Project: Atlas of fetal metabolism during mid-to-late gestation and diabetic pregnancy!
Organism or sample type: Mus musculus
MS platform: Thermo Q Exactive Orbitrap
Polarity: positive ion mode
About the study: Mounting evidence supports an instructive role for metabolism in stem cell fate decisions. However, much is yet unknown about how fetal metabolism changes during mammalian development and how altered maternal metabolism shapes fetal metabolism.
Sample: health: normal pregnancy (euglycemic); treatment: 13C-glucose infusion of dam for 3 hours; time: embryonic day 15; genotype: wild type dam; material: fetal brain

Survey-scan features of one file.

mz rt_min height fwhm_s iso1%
212.1377 23.00 1.8e4 34 -
144.1382 23.00 1.7e4 27 -
223.1801 23.00 1.7e4 13 -
174.1487 23.00 1.7e4 27 -
680.4787 23.00 1.6e4 20 -
545.9978 23.00 1.6e4 27 -
165.1021 23.00 1.6e4 24 -
284.2942 23.00 1.6e4 27 -
182.1173 23.00 1.5e4 20 -
230.1172 23.00 1.4e4 27 -
146.1174 23.00 1.4e4 27 -
184.1331 23.00 1.4e4 34 -
156.1381 23.00 1.4e4 31 -
222.1845 23.00 1.3e4 20 -
264.2066 23.00 1.3e4 13 -
318.9379 23.00 1.3e4 48 -
280.2626 23.00 1.2e4 139 -
119.0856 23.00 1.2e4 27 -
236.1639 23.00 1.1e4 13 -
243.1372 23.00 1.1e4 27 -
355.3673 23.00 1.1e4 13 -
166.1225 23.00 1.1e4 21 -
170.1538 23.00 1.1e4 27 -
242.2109 23.00 1.0e4 17 -
310.3096 23.00 1.0e4 14 -
388.2108 23.00 9.6e3 17 -
179.1063 23.00 8.7e3 37 -
280.9830 23.00 8.4e3 31 -
252.1952 23.00 8.2e3 13 -
169.1333 23.06 7.6e4 31 -
188.9574 23.06 5.2e4 27 -
190.9571 23.06 5.0e4 24 -
151.0864 23.06 3.8e4 20 -
180.1017 23.06 3.3e4 24 -
212.1304 23.06 2.9e4 32 -
433.3561 23.06 2.5e4 24 -
236.2005 23.06 2.3e4 17 -
400.8864 23.06 1.9e4 70 -
219.0470 23.06 1.7e4 13 -
226.1221 23.06 1.7e4 17 -
162.0912 23.06 1.5e4 27 -
154.1224 23.06 1.4e4 24 -
263.2112 23.06 9.0e3 13 -
220.1327 23.11 1.1e5 21 16
202.1224 23.11 8.9e4 21 -
195.1853 23.11 2.8e4 17 -
181.1696 23.11 2.6e4 21 -
396.9148 23.11 1.7e4 96 -
245.2007 23.11 1.4e4 11 -
179.1176 23.11 1.0e4 45 -
150.0911 23.11 1.0e4 24 -
125.1073 23.11 8.8e3 14 -
250.1908 23.11 8.3e3 21 -
221.0736 23.11 8.1e3 21 -
145.9853 23.11 7.5e3 79 -
158.0962 23.17 2.9e4 24 -
132.0766 23.17 1.9e4 97 -
139.1228 23.17 1.5e4 27 -
147.0762 23.17 1.4e4 132 -
198.0910 23.17 1.4e4 14 -
614.5698 23.17 1.1e4 42 49
122.0601 23.24 7.8e4 24 -
218.2110 23.24 7.7e4 21 14
144.0806 23.24 1.9e4 17 -
184.1693 23.24 1.9e4 35 -
308.0901 23.24 1.6e4 139 -
195.1128 23.24 1.2e4 24 -
219.1487 23.24 1.1e4 65 -
208.9342 23.24 6.4e3 202 -
234.0905 23.24 6.0e3 21 -
85.0513 23.24 5.5e3 76 -
212.0623 23.29 3.0e4 21 -
138.0660 23.29 2.5e4 39 -
198.0550 23.29 8.4e3 18 -
642.6013 23.29 6.0e3 58 -
390.9627 23.29 4.5e3 116 -
147.0550 23.35 6.4e3 25 -
193.1696 23.41 4.4e3 18 -
91.0546 23.41 4.2e3 51 -
164.9703 23.53 7.8e3 155 -
198.0078 23.53 4.6e3 91 -
170.9970 23.53 3.5e3 29 -
270.3145 23.59 7.8e3 39 -
151.0322 23.59 6.8e3 22 -
298.3459 23.59 5.8e3 43 -
217.0815 23.59 4.4e3 174 -
191.1274 23.59 3.9e3 47 -
213.1953 23.59 3.8e3 32 -
212.0241 23.65 4.4e3 94 -
242.2834 23.71 2.5e4 50 17
202.9631 23.77 5.6e3 159 -
214.2524 23.83 1.9e4 61 -
391.9593 23.83 1.8e4 222 -
371.0281 23.83 4.1e3 61 -
500.8886 23.83 3.6e3 25 -
155.0812 23.83 3.4e3 25 -
224.1277 23.83 3.1e3 33 -
180.9813 23.89 1.3e4 170 -
169.0016 23.89 8.7e3 126 -
295.9718 23.89 7.6e3 233 -
181.9967 23.89 7.5e3 163 -
287.2208 23.89 3.7e3 65 -
196.0125 23.95 1.1e4 166 -
193.0016 24.01 6.3e4 163 7
178.9859 24.01 3.2e4 173 -
210.0279 24.01 9.1e3 177 -
171.1200 24.01 5.8e3 51 -
392.9588 24.01 5.4e3 87 -
179.1063 24.01 4.3e3 29 -
257.2212 24.01 4.1e3 112 -
164.1279 24.01 4.0e3 47 -
285.1796 24.01 3.8e3 145 -
244.2627 24.07 5.8e3 36 -
215.1571 24.07 4.4e3 134 -
215.2110 24.07 3.7e3 22 -
196.9946 24.20 3.5e3 65 -
207.0172 24.26 8.2e3 173 -
241.2157 24.26 3.5e3 94 -
212.1773 24.31 3.0e4 36 -
171.1715 24.31 9.6e3 112 -
495.9331 24.31 4.1e3 69 -
513.9437 24.31 3.8e3 26 -
333.1883 24.31 3.5e3 25 -
215.1384 24.38 4.5e3 120 -
216.9788 24.38 3.9e3 69 -
220.1770 24.49 6.1e3 237 -
315.1482 24.49 4.2e3 62 -
346.0307 24.49 3.7e3 25 -
330.2164 24.49 3.6e3 40 -
234.0905 24.49 3.4e3 47 -
212.1309 24.56 8.2e3 25 -
239.1283 24.56 4.9e3 120 -
242.1745 24.56 4.4e3 166 -
223.1684 24.56 3.9e3 98 -
198.1486 24.56 3.8e3 62 -
380.3356 24.56 3.8e3 47 -
226.1220 24.62 3.7e3 25 -
209.1530 24.68 4.1e3 109 -
139.0864 24.68 4.0e3 33 -
209.1938 24.68 3.9e3 73 -
246.1694 24.68 3.8e3 36 -
195.1128 24.68 3.7e3 18 -
258.2784 24.74 6.0e3 109 -
170.0810 24.74 4.2e3 22 -
361.1745 24.74 3.2e3 40 -
538.0112 24.80 3.9e3 29 -
310.2002 24.80 3.4e3 29 -
500.8883 24.80 3.3e3 40 -
192.1380 24.80 3.3e3 33 -
212.1740 24.86 2.7e4 40 -
179.1062 24.86 4.1e3 58 -
247.2260 24.86 3.8e3 83 -
202.1224 24.86 3.7e3 69 -
212.1179 24.98 8.6e3 62 -
177.0854 25.16 4.2e3 120 -
199.0963 25.16 3.4e3 47 -
230.2472 25.28 6.6e4 43 14
212.0765 25.28 6.7e3 83 -
212.0704 25.34 5.2e3 25 -
162.0910 25.34 4.2e3 29 -
422.1833 25.34 4.0e3 29 -
225.1839 25.34 3.6e3 83 -
242.1383 25.34 3.6e3 58 -
304.2989 25.40 1.5e4 58 -
409.2432 25.40 7.9e3 226 -
319.1653 25.40 4.4e3 109 -
143.0700 25.40 4.2e3 50 -
191.1273 25.40 4.2e3 40 -
164.1360 25.40 3.9e3 116 -
123.1168 25.40 3.7e3 58 -
452.3932 25.40 3.6e3 87 -
265.1655 25.46 4.8e3 254 -
230.1300 25.46 4.8e3 25 -
171.1201 25.52 8.3e3 119 -
212.1354 25.52 7.1e3 62 -
410.1833 25.52 3.7e3 40 -
135.1166 25.58 5.6e3 233 -
343.2045 25.58 5.3e3 215 -
139.0751 25.58 4.2e3 69 -
170.0810 25.58 3.9e3 61 -
228.2679 25.65 9.0e3 76 -
331.1851 25.65 4.5e3 151 -
380.3356 25.65 4.0e3 79 -
208.1270 25.65 4.0e3 36 -
280.1534 25.65 4.0e3 127 -
212.1751 25.70 4.1e4 18 -
202.2161 25.70 2.9e4 36 -
212.0767 25.70 6.7e3 69 -
239.2362 25.70 5.3e3 173 -
287.2207 25.70 4.2e3 33 -
254.1491 25.70 4.1e3 40 -
112.0506 25.70 4.0e3 54 -
230.2103 25.70 3.8e3 44 -
171.1709 25.76 1.3e4 68 -
526.4298 25.76 5.2e3 177 -
89.0713 25.76 4.3e3 54 -
393.2846 25.76 3.7e3 29 -
240.1223 25.76 3.7e3 61 -
212.0156 25.82 2.5e4 43 -
171.1730 25.82 1.1e4 73 -
167.0813 25.82 4.8e3 222 -
164.1279 25.82 4.2e3 29 -
247.2259 25.82 4.0e3 47 -
171.1042 25.89 6.3e3 250 -
231.1583 25.89 4.5e3 119 -
268.1028 25.89 3.5e3 29 -
341.2170 25.95 5.4e3 163 -
294.1324 25.95 4.6e3 98 -
179.1064 26.01 4.6e3 47 -
171.0877 26.06 1.0e4 139 -
243.1946 26.06 4.7e3 200 -
178.1151 26.06 4.5e3 244 -
251.1269 26.06 4.0e3 169 -
224.1279 26.06 3.7e3 22 -
164.1360 26.06 3.6e3 25 -
223.1684 26.12 4.4e3 138 -
222.1482 26.12 4.0e3 35 -
226.1591 26.12 3.9e3 46 -
299.1595 26.12 3.5e3 18 -
104.0988 26.24 6.4e3 132 -
142.0262 26.24 4.4e3 50 -
174.1849 26.30 6.4e3 46 -
214.2162 26.30 6.1e3 46 -
209.1529 26.30 4.1e3 43 -
241.1788 26.30 3.6e3 39 -
319.1654 26.36 4.8e3 88 -
245.2102 26.36 4.7e3 198 -
155.0811 26.36 4.5e3 165 -
158.1901 26.42 3.8e4 67 11
212.1274 26.42 3.7e4 72 -
200.2368 26.42 1.0e4 86 -
213.1953 26.42 6.9e3 64 -
330.2164 26.42 4.3e3 35 -
191.1275 26.42 4.2e3 39 -
315.1483 26.42 3.8e3 18 -
139.0751 26.42 3.5e3 21 -
408.3671 26.48 4.7e3 75 -
324.1431 26.48 4.1e3 188 -
300.9272 26.48 3.7e3 35 -
138.0547 26.60 4.1e3 98 -
164.1360 26.60 4.0e3 32 -
186.2213 26.66 4.0e4 132 14
231.1585 26.66 4.3e3 35 -
180.1128 26.66 4.2e3 53 -
194.1288 26.66 4.1e3 28 -
239.0404 26.71 4.6e3 140 -
215.1571 26.71 4.3e3 80 -
166.0496 26.78 4.2e3 25 -
152.0702 26.78 4.0e3 71 -
268.1535 26.83 4.9e3 212 -
140.0703 26.83 4.8e3 208 -
280.1534 26.83 4.3e3 56 -
171.1199 26.89 7.6e3 21 -
331.1726 26.95 4.8e3 32 -
234.0893 26.95 4.2e3 60 -
324.1431 27.07 4.9e3 62 -
139.0863 27.07 4.3e3 49 -
287.2208 27.07 3.8e3 17 -
294.1324 27.12 4.5e3 45 -
212.1286 27.18 4.4e4 52 -
171.1200 27.18 8.1e3 32 -
143.0700 27.18 3.7e3 45 -
104.0823 27.24 5.6e3 77 -
118.1003 27.24 5.1e3 35 -
239.1282 27.30 5.3e3 117 -
212.0629 27.36 3.6e4 21 -
212.0095 27.36 2.2e4 21 -
239.2371 27.36 5.0e3 42 -
331.1853 27.36 4.3e3 17 -
268.1031 27.36 4.3e3 77 -
118.0727 27.41 4.7e3 31 -
421.1993 27.41 4.6e3 49 -
154.9899 27.47 1.5e4 38 -
254.1493 27.53 4.4e3 28 -
216.2318 27.58 4.6e3 31 -
239.0408 27.58 3.9e3 14 -
171.1740 27.64 4.9e3 17 -
